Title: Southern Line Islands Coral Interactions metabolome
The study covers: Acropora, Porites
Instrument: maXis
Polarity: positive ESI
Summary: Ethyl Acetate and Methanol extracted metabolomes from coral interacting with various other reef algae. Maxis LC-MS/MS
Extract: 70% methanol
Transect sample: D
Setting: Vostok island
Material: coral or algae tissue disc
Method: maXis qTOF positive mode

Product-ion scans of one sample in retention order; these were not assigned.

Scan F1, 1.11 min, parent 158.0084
> 63.9974|47
> 67.9120|34
> 88.9495|100
> 88.9877|63
> 92.8823|29
> 98.0983|54
> 102.0546|61
> 106.9594|99
> 110.0158|13
> 110.0680|37
> 112.1113|41
> 113.1146|34
> 115.9669|47
> 116.9806|42
> 120.9535|61
> 124.9700|59
> 125.1107|28
> 126.0653|39
> 133.9772|58
> 134.9456|48
> 134.9806|42
> 138.9472|32
> 142.9834|98
> 143.9800|45
> 144.0803|36

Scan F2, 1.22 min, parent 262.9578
> 130.0496|34
> 130.0861|62
> 136.9250|37
> 141.9759|21
> 142.0305|33
> 164.9732|39
> 172.9360|28
> 177.9450|32
> 179.8992|34
> 180.9124|40
> 180.9446|21
> 191.9395|37
> 198.9290|55
> 200.8849|30
> 204.8566|34
> 205.1302|35
> 206.0320|22
> 213.9695|28
> 216.9446|44
> 221.9236|39
> 222.9537|32
> 226.9242|38
> 230.9716|37
> 239.9322|28
> 244.9415|100
> 245.9413|23
> 250.1702|29
> 250.9357|28

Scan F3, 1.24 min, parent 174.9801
> 46.9917|2
> 51.0319|16
> 64.9676|10
> 106.0665|16
> 106.9971|19
> 116.9378|8
> 116.9787|18
> 117.9300|20
> 120.9536|30
> 122.9472|30
> 126.9654|11
> 134.9410|12
> 138.9497|100
> 140.9581|16
> 150.9552|16
> 156.9644|47
> 157.8953|12
> 158.9681|13
> 166.9709|22
> 170.9318|17

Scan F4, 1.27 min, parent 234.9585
> 49.0189|50
> 100.9537|37
> 104.9523|31
> 131.9223|40
> 132.9484|14
> 134.9459|59
> 141.0668|40
> 150.9650|37
> 162.0617|42
> 167.9188|39
> 168.9727|36
> 174.9813|29
> 190.9180|22
> 191.8736|5
> 194.9100|43
> 198.9275|100
> 200.9246|36
> 203.9349|38
> 208.9280|31
> 216.9442|44
> 217.1492|40
> 221.8793|27

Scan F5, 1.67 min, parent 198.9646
> 96.9384|30
> 106.0765|29
> 116.9289|35
> 116.9720|18
> 117.1184|6
> 121.9382|20
> 122.9509|33
> 134.9407|28
> 138.9556|30
> 139.0055|8
> 139.9450|42
> 140.9554|30
> 154.9648|24
> 156.9620|100
> 158.9094|34
> 158.9747|27
> 174.9672|61
> 190.8955|17
> 192.9885|50

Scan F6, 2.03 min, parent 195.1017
> 83.8864|25
> 107.9566|26
> 110.9764|26
> 116.9356|26
> 138.0524|31
> 138.9553|26
> 145.0400|23
> 156.9655|100
> 156.9861|40
> 158.9675|21
> 162.9065|12
> 174.9706|88
> 174.9875|24

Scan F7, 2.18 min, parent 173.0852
> 116.9355|42
> 116.9764|44
> 120.9578|30
> 133.0768|27
> 134.9393|57
> 134.9940|37
> 138.9502|76
> 152.9547|37
> 156.9599|100

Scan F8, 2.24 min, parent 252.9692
> 111.0779|3
> 116.9658|31
> 131.0049|28
> 132.9531|19
> 133.1023|29
> 134.9619|10
> 138.9637|26
> 139.8920|24
> 148.0156|24
> 174.9787|19
> 177.9214|22
> 181.9234|28
> 183.9087|40
> 198.9307|49
> 199.9338|20
> 200.9225|37
> 208.9205|27
> 213.0130|8
> 216.9433|52
> 218.9421|16
> 234.9487|100
> 235.9479|34
> 236.9470|45
> 236.9696|7
> 248.9442|13

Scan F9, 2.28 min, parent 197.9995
> 106.9931|36
> 107.0605|13
> 110.0081|40
> 120.9428|34
> 121.9518|28
> 128.0600|39
> 131.9429|43
> 132.9531|41
> 134.9472|62
> 138.9510|30
> 140.9440|28
> 140.9606|35
> 140.9937|20
> 146.9569|28
> 152.9599|39
> 154.8390|17
> 156.9753|64
> 158.9683|27
> 162.9143|26
> 169.9445|38
> 171.9286|9
> 174.9706|100
> 175.9701|28
> 178.9823|43
> 180.9690|39
> 182.9020|20
> 188.9267|20
> 192.9919|35

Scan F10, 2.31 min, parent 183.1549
> 79.9148|48
> 88.9525|56
> 98.9597|100
> 100.9337|40
> 100.9697|51
> 101.9460|51
> 102.0787|20
> 105.0685|63
> 106.9642|52
> 115.9691|56
> 116.9680|29
> 117.9041|15
> 120.9602|54
> 120.9777|36
> 122.9472|32
> 124.9549|41
> 126.9693|43
> 128.9603|42
> 130.9506|45
> 130.9775|41
> 133.9763|60
> 138.9618|42
> 142.9811|70
> 149.9616|40
> 156.9718|45

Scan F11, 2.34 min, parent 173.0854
> 92.9206|38
> 95.0683|19
> 106.9579|36
> 110.0262|31
> 111.0306|33
> 116.9302|69
> 117.9299|70
> 120.9185|22
> 120.9535|68
> 134.9408|69
> 135.9370|36
> 136.9763|29
> 138.9556|100
> 139.9495|36
> 154.8982|27
> 156.9613|89
> 157.9597|39

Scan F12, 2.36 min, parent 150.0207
> 59.9043|28
> 84.5604|5
> 116.9313|100
> 134.9399|41

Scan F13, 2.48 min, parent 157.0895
> 97.9567|42
> 100.9517|38
> 106.9629|100
> 110.9259|13
> 116.9357|30
> 120.9252|38
> 124.9705|39
> 133.9764|74
> 134.9376|32
> 152.9476|17

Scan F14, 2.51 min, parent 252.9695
> 113.0617|41
> 115.9647|34
> 117.9623|43
> 125.0972|31
> 130.9956|38
> 138.9330|32
> 138.9635|34
> 140.9178|37
> 147.0411|51
> 149.0151|41
> 151.1141|36
> 155.9131|36
> 164.9221|34
> 166.9605|44
> 177.9132|36
> 178.8969|56
> 180.9205|35
> 196.9157|45
> 198.9286|100
> 200.9213|73
> 208.9249|36
> 216.9408|76
> 217.9358|35
> 218.9389|35
> 223.9445|55
> 234.9469|74
> 235.9440|37
> 236.1397|34

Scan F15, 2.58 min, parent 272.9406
> 109.0638|33
> 109.1262|8
> 113.9646|64
> 155.9181|19
> 163.1174|37
> 172.9387|37
> 173.9322|11
> 175.1418|8
> 182.0951|39
> 186.0702|32
> 191.1793|31
> 194.9432|31
> 204.9337|46
> 212.8908|32
> 216.9376|39
> 217.1960|31
> 217.9447|43
> 234.9484|100
> 241.9188|46
> 244.9373|36
> 252.9547|43
> 254.2511|33
> 254.9149|27
> 268.9327|24

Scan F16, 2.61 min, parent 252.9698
> 116.0527|21
> 121.1025|29
> 131.0823|26
> 138.9650|38
> 156.9712|29
> 170.9578|25
> 177.9107|33
> 180.9097|32
> 182.9934|13
> 183.9100|25
> 187.0296|34
> 191.9701|21
> 192.0059|14
> 198.9175|100
> 198.9378|32
> 199.9256|21
> 200.9259|29
> 209.9188|24
> 212.9229|26
> 213.9377|44
> 216.9000|22
> 216.9372|47
> 217.0290|26
> 218.9273|26
> 234.9503|55
> 235.9336|25
> 236.9511|20
> 238.8730|25

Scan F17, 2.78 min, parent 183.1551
> 69.0452|43
> 88.9483|40
> 97.9601|58
> 98.9610|52
> 102.0063|14
> 102.9311|36
> 104.9604|50
> 107.9629|42
> 114.9543|34
> 115.9648|38
> 116.9701|100
> 118.9655|50
> 120.9541|41
> 124.9743|77
> 126.9659|69
> 128.9263|15
> 128.9648|30
> 130.9547|44
> 133.9775|39
> 134.9424|27
> 140.9628|30
> 142.9811|37
> 156.9583|43
> 161.9072|38
> 162.9193|25
> 165.9643|39
> 168.2129|34
> 174.9655|27

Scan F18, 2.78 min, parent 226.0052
> 98.9582|44
> 100.9577|33
> 101.9658|59
> 106.9642|34
> 114.9596|50
> 116.9680|36
> 118.9611|34
> 120.9514|66
> 122.9627|80
> 126.9665|50
> 130.9502|56
> 130.9980|46
> 138.9620|51
> 140.9156|36
> 146.9158|54
> 156.9882|54
> 157.0885|26
> 157.9703|36
> 162.9142|36
> 162.9320|33
> 166.9560|50
> 174.9812|100
> 181.0385|38
> 182.9396|59
> 184.9615|46
> 192.9614|48
> 196.9382|47
> 212.9171|46

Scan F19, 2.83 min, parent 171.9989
> 116.9272|41
> 120.9385|36
> 129.9546|53
> 134.9391|32
> 136.9766|36
> 138.9526|58
> 142.9812|38
> 152.9994|37
> 153.0160|12
> 156.9579|100
> 159.1134|37

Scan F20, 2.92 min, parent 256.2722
> 67.0700|37
> 98.9757|39
> 123.9204|32
> 127.9768|57
> 129.0644|44
> 150.9579|42
> 164.9276|42
> 177.9136|71
> 180.9156|38
> 194.0137|36
> 198.9239|51
> 199.9187|34
> 199.9527|69
> 200.9201|45
> 209.9364|39
> 212.8419|49
> 212.9145|41
> 213.9235|34
> 216.9324|100
> 217.9275|45
> 218.9365|44
> 227.0624|41
> 234.9335|39
> 235.9349|36
> 236.8749|45
> 236.9576|45
> 239.9420|47
> 252.9488|37

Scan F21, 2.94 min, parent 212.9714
> 97.9526|46
> 106.9499|41
> 120.9604|41
> 122.9650|39
> 124.9684|28
> 133.9765|41
> 136.8764|28
> 140.9780|53
> 142.9813|100
> 150.9626|46
> 157.1211|40
> 158.9678|40
> 165.0196|54
> 166.9532|38
> 171.1038|29
> 174.9999|24
> 182.9129|38
> 186.9295|29
> 195.9091|42

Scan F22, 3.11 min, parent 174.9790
> 48.9160|38
> 97.9666|13
> 112.9098|29
> 114.9579|34
> 117.9304|41
> 120.9384|44
> 122.9521|57
> 124.9754|42
> 132.9030|27
> 133.9307|39
> 134.0989|44
> 134.9855|25
> 138.9538|100
> 139.9467|27
> 140.9469|33
> 148.9401|45
> 153.0145|29
> 155.0600|28
> 155.9734|46
> 156.9625|65
> 158.9656|37
> 171.9045|12

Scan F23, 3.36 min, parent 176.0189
> 92.9076|40
> 116.9339|54
> 117.0566|56
> 120.9499|48
> 138.9505|100
> 140.9536|42
> 146.9718|51
> 148.9474|51
> 156.9567|42
> 156.9716|32
> 158.9581|29
> 159.0936|39

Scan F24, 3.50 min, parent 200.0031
> 106.8987|26
> 108.0439|25
> 116.9296|31
> 116.9770|36
> 120.9497|23
> 122.9488|30
> 123.9340|7
> 138.9524|56
> 139.9490|19
> 140.9591|54
> 152.9456|28
> 156.9582|100
> 157.0391|7
> 158.9706|33
> 159.0986|22
> 159.1413|30
> 161.9356|43
> 168.9630|28
> 174.9702|42
> 174.9905|25
> 175.9739|14

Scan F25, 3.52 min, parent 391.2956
> 51.9833|58
> 53.0681|53
> 120.0753|16
> 133.0656|47
> 149.0247|100
> 174.9867|52
> 198.1889|18
> 201.1251|44
> 222.8857|50
> 240.9326|46
> 253.8866|48
> 262.0093|38
> 266.8513|48
> 274.9065|30
> 278.3394|17
> 279.1237|10
> 298.9643|33
> 299.2948|11
> 308.8042|44
> 308.8776|34
> 321.8777|45
> 333.2028|34
> 334.8835|27
> 336.8698|27
> 343.2655|18
> 343.8189|18
> 360.8582|40

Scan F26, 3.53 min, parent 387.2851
> 109.9262|35
> 178.1153|42
> 182.9128|44
> 187.9977|37
> 193.0887|42
> 205.1252|41
> 205.1534|31
> 206.1324|100
> 223.1651|22
> 244.0724|53
> 250.0007|49
> 261.0179|16
> 282.8873|33
> 285.1717|37
> 288.1305|51
> 301.8864|9
> 311.9109|42
> 316.9148|30
> 320.3654|47
> 327.2363|14
> 337.1493|36
> 348.3586|34
> 352.8757|32
> 356.8351|29
> 357.3955|30

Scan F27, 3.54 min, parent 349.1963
> 100.1115|51
> 123.0797|62
> 125.0884|27
> 135.0451|48
> 164.9069|73
> 178.9183|41
> 205.1288|100
> 218.1770|57
> 223.0252|52
> 226.0764|54
> 226.9212|57
> 235.1011|70
> 235.1255|51
> 238.9068|87
> 239.9293|81
> 240.1205|52
> 243.1061|83
> 258.9060|48
> 264.8778|56
> 265.9479|22
> 274.8535|56
> 295.8644|44
> 307.1621|64
> 316.3591|24
> 340.3398|25
> 340.8356|37
> 341.1260|35
> 342.8486|49

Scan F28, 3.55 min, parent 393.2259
> 115.0514|41
> 129.1230|61
> 149.0209|100
> 150.1273|15
> 208.0629|49
> 230.8781|48
> 236.9695|74
> 249.0792|48
> 249.1106|38
> 258.1060|41
> 263.1573|49
> 265.8928|22
> 274.1379|35
> 276.9297|40
> 284.1539|46
> 284.1875|7
> 291.3590|57
> 308.8913|48
> 312.3678|47
> 328.8713|48
> 332.1606|37
> 385.3723|59

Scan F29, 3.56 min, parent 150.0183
> 116.9294|100
> 116.9574|50
> 121.0808|92
> 134.9366|76
> 135.0315|62

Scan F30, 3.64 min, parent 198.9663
> 88.8866|35
> 96.9389|40
> 100.9319|32
> 105.0688|26
> 107.9549|33
> 112.0780|30
> 114.9578|45
> 116.9704|22
> 120.9527|72
> 122.9476|43
> 133.9813|39
> 138.9530|81
> 138.9851|13
> 139.9512|35
> 140.9575|100
> 142.0287|45
> 148.9424|28
> 150.9532|35
> 156.9656|48
> 157.9633|35
> 158.9687|92
> 160.0741|32
> 167.9657|49
> 170.9271|45
> 174.9758|81
> 175.9705|35
> 176.9749|30
> 179.9133|31
